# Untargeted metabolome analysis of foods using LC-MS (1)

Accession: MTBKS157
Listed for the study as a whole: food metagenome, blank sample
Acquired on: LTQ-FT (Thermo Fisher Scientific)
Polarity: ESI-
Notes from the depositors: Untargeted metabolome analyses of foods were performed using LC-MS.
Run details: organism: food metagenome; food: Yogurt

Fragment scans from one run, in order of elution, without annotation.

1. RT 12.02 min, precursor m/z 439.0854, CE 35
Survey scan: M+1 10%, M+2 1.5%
133.1386;90
143.0301;48
161.0311;758
178.9883;334
277.1433;386
305.3643;60
340.7134;59
379.1539;475
421.2509;1000

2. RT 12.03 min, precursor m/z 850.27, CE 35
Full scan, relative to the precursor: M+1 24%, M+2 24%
540.3983;1000
802.4100;479

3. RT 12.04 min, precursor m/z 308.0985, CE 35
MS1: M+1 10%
88.8805;11
99.8788;16
100.8627;113
118.9792;597
141.9519;21
160.0352;30
169.9969;509
201.9391;78
219.9454;527
230.0414;39
290.1406;1000

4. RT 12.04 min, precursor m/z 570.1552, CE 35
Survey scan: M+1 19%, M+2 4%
523.9404;1000
550.0675;476

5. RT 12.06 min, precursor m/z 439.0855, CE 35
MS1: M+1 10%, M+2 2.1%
161.0427;1000
178.9624;288
198.0968;71
241.1764;24
258.9456;125
277.0074;237
323.3072;170
361.2619;53
379.0580;589
403.1192;49
421.0588;368

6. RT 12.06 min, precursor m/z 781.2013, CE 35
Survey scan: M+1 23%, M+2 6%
425.5049;82
616.5535;72
625.3975;350
632.2117;60
634.2586;218
635.7384;201
683.6150;295
707.1693;176
723.1612;259
762.5000;1000
763.4863;776

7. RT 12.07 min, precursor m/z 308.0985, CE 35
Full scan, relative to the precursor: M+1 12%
87.0396;21
100.0975;16
101.0155;33
109.9434;19
118.8774;530
142.0027;36
169.9976;479
202.1224;34
219.9377;504
290.1607;1000

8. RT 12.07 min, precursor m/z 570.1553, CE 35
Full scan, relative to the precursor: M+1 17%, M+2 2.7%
228.0539;685
311.0120;285
439.3469;1000
551.3678;475

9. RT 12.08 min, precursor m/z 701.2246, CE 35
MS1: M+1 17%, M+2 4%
425.9023;233
521.0630;1000
539.0381;271
602.4267;620
682.3423;274

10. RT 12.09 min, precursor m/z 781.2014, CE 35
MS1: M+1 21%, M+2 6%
634.4905;380
761.2971;415
762.5604;1000
763.3549;920

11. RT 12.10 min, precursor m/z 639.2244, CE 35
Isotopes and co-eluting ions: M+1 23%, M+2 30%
308.1707;443
377.3121;415
541.1119;1000

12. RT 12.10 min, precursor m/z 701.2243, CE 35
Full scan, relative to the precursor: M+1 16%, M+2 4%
357.2216;150
424.8272;235
569.6347;221
581.1886;333
602.4742;1000
